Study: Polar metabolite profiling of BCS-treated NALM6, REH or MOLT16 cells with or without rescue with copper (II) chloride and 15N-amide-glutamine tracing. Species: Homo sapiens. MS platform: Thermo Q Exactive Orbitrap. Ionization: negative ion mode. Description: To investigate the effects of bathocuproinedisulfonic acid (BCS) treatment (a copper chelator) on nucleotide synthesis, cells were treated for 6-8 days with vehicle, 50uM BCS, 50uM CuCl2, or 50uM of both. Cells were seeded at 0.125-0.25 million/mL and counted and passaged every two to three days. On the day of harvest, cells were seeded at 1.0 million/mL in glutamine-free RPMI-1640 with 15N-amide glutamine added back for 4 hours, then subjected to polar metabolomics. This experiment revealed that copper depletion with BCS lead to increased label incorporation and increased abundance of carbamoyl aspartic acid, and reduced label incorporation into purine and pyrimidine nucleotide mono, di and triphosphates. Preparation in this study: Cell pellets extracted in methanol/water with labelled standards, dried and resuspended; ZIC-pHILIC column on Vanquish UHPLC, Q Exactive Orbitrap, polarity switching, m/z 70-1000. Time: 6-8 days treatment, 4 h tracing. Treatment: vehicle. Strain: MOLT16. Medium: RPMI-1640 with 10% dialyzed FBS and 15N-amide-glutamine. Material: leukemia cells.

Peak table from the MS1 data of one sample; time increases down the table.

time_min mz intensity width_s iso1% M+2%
5.00 218.991 2.0e6 17 - -
5.00 198.015 1.8e6 9 - -
5.03 306.844 2.2e6 16 - -
5.05 305.979 2.1e6 17 - -
5.05 257.935 1.7e6 9 - -
5.05 230.080 1.5e6 10 - -
5.08 175.977 1.8e6 10 - -
5.08 263.972 1.3e6 4 - -
5.12 395.756 1.6e6 6 - -
5.12 292.966 1.5e6 6 - -
5.12 230.996 1.3e6 9 - -
5.15 139.031 2.3e6 25 - -
5.15 247.978 2.2e6 9 - -
5.15 258.874 1.8e6 7 - -
5.15 259.095 1.8e6 14 - -
5.20 286.972 2.3e6 7 - -
5.20 258.020 2.1e6 4 - -
5.20 259.866 1.3e6 7 - -
5.20 245.977 1.2e6 4 - -
5.21 394.916 1.4e6 4 - -
5.22 257.948 2.0e6 7 - -
5.22 306.842 1.9e6 9 - -
5.22 275.013 1.7e6 11 - -
5.22 230.996 1.7e6 9 - -
5.26 259.966 8.9e5 6 - -
5.32 198.015 2.2e6 7 - -
5.32 307.133 1.3e6 4 - -
5.34 394.885 2.1e6 13 - -
5.34 82.996 1.8e6 14 - -
5.34 286.972 1.4e6 12 - -
5.36 306.971 2.3e6 4 - -
5.36 307.128 2.0e6 26 - -
5.39 395.023 1.7e6 6 - -
5.39 302.015 1.2e6 6 - -
5.41 396.176 1.3e6 12 - -
5.41 255.235 9.4e5 48 - -
5.41 175.983 1.9e6 6 - -
5.41 156.997 1.6e6 6 - -
5.46 218.991 1.4e6 6 - -
5.48 139.031 2.3e6 22 - -
5.48 233.987 1.5e6 6 - -
5.50 261.990 2.2e6 29 - -
5.50 263.972 1.6e6 6 - -
5.51 258.016 2.1e6 4 - -
5.51 260.093 1.3e6 7 - -
5.53 259.966 1.5e6 12 - -
5.58 259.964 2.3e6 7 - -
5.58 231.996 1.7e6 7 - -
5.61 82.996 1.8e6 25 - -
5.61 259.872 1.7e6 32 - -
5.61 258.874 1.6e6 23 - -
5.61 310.978 1.6e6 11 - -
5.62 263.972 1.9e6 14 - -
5.63 306.845 2.3e6 10 - -
5.65 178.993 2.3e6 9 - -
5.65 139.031 2.1e6 10 - -
5.65 76.748 1.5e6 13 - -
5.68 229.999 2.2e6 4 - -
5.68 198.987 1.7e6 9 - -
5.68 586.993 1.7e6 4 - -
5.68 260.095 1.4e6 14 - -
5.70 138.944 2.1e6 16 - -
5.70 306.843 2.0e6 16 - -
5.70 258.024 1.9e6 9 - -
5.70 258.874 1.5e6 12 - -
5.73 230.996 1.7e6 10 - -
5.73 167.989 1.7e6 6 - -
5.74 286.972 2.3e6 9 - -
5.75 247.978 1.9e6 7 - -
5.77 307.129 1.6e6 14 - -
5.77 257.952 2.3e6 3 - -
5.77 353.974 2.1e6 10 - -
5.77 139.031 2.0e6 14 - -
5.77 243.991 2.0e6 10 - -
5.77 258.017 1.9e6 6 - -
5.79 395.947 2.2e6 6 - -
5.80 395.016 2.0e6 17 - -
5.80 305.979 1.6e6 14 - -
5.80 155.978 1.5e6 9 - -
5.80 306.840 1.3e6 6 - -
5.82 229.999 2.1e6 3 - -
5.82 395.757 1.4e6 4 - -
5.82 153.947 1.4e6 10 - -
5.82 151.995 1.3e6 9 - -
5.82 200.985 1.2e6 12 - -
5.85 395.182 2.2e6 3 - -
5.85 258.030 2.1e6 9 - -
5.85 257.956 1.6e6 9 - -
5.85 88.107 1.5e6 16 - -
5.85 260.002 9.1e5 4 - -
5.87 396.934 9.4e5 4 - -
5.87 138.993 2.2e6 6 - -
5.87 339.084 1.9e6 6 - -
5.87 395.023 1.2e6 10 - -
5.87 299.035 1.0e6 7 - -
5.89 258.012 1.8e6 5 - -
5.89 182.996 1.6e6 7 - -
5.89 292.965 1.1e6 9 - -
5.89 168.047 9.9e5 6 - -
5.92 183.001 1.3e6 7 - -
